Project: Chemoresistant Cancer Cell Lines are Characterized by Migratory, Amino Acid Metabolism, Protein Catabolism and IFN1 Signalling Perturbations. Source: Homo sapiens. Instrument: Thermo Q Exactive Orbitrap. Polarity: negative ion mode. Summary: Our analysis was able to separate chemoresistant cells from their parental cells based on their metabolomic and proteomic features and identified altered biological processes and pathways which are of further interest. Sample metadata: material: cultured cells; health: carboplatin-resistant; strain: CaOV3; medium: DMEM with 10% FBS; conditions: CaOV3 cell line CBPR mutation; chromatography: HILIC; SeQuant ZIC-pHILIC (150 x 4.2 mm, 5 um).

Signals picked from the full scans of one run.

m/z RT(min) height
118.8968 11.42 1.8e6
266.0601 11.42 6.5e5
407.6565 11.45 6.2e5
222.0979 11.48 9.1e5
238.7560 11.48 7.9e5
214.7976 11.50 1.6e6
145.0239 11.50 1.1e6
216.7951 11.50 9.0e5
332.6593 11.50 5.6e5
389.6910 11.53 6.8e5
212.7999 11.57 1.2e6
342.8447 11.57 6.5e5
124.9909 11.60 6.1e5
98.9666 11.62 5.8e5
300.7582 11.62 5.8e5
145.0976 11.66 1.4e6
145.1152 11.66 1.1e6
173.0066 11.68 1.5e6
148.9829 11.68 6.2e5
218.8278 11.68 5.9e5
151.0256 11.69 3.6e6
273.9997 11.69 5.8e5
161.8839 11.71 6.0e5
216.8298 11.72 3.5e6
146.0820 11.72 1.8e6
292.7498 11.72 6.0e5
146.9653 11.74 1.2e6
250.9222 11.74 7.3e5
145.0950 11.75 2.0e6
159.8863 11.75 1.3e6
123.9062 11.75 7.5e5
206.8357 11.75 6.5e5
180.0336 11.77 9.0e5
245.9498 11.80 6.9e5
190.9550 11.80 6.3e5
189.8646 11.80 6.1e5
243.0618 11.81 1.6e6
511.7447 11.81 1.0e6
257.0641 11.81 7.7e5
230.9354 11.83 8.6e5
190.9428 11.83 8.4e5
399.6653 11.83 6.1e5
336.9317 11.87 2.5e6
145.0827 11.87 1.7e6
144.1704 11.87 1.4e6
513.7425 11.87 1.1e6
145.0987 11.89 1.9e6
314.0940 11.89 6.9e5
206.9715 11.89 6.7e5
420.8136 11.90 2.6e6
422.8116 11.92 4.3e6
127.8971 11.92 2.7e6
389.9144 11.92 2.3e6
145.0791 11.92 2.2e6
207.0506 11.92 1.4e6
337.8743 11.92 1.0e6
524.9175 11.92 9.5e5
378.9231 11.92 8.4e5
145.0046 11.94 3.0e6
233.9830 11.94 1.1e6
190.9429 11.94 1.1e6
368.3824 11.94 9.0e5
335.8772 11.95 4.1e6
484.9240 11.95 2.9e6
357.0539 11.95 1.7e6
356.9277 11.97 2.0e6
442.8957 11.97 1.7e6
251.0145 11.98 4.4e6
440.9607 11.98 1.0e6
162.9669 11.98 9.7e5
313.0899 12.00 3.6e6
127.0400 12.00 2.9e6
424.8098 12.00 2.5e6
291.1082 12.00 1.6e6
243.9519 12.00 1.4e6
590.8893 12.00 1.3e6
257.0638 12.00 1.2e6
294.8897 12.00 5.8e5
356.9784 12.01 3.8e6
335.0718 12.03 2.6e6
568.9070 12.03 1.3e6
167.0247 12.03 1.1e6
474.6283 12.03 7.9e5
418.9526 12.04 2.8e6
409.9105 12.04 1.8e6
513.3285 12.04 1.5e6
322.9156 12.04 9.6e5
117.0686 12.04 9.0e5
548.8630 12.06 6.7e5
384.4294 12.07 1.7e6
585.2037 12.07 8.3e5
233.0775 12.09 2.2e6
579.9202 12.09 1.6e6
645.8929 12.09 1.5e6
623.9109 12.09 7.6e5
524.9164 12.09 6.9e5
255.1322 12.10 2.8e6
304.9005 12.10 1.7e6
122.0853 12.10 1.6e6
180.0334 12.10 1.1e6
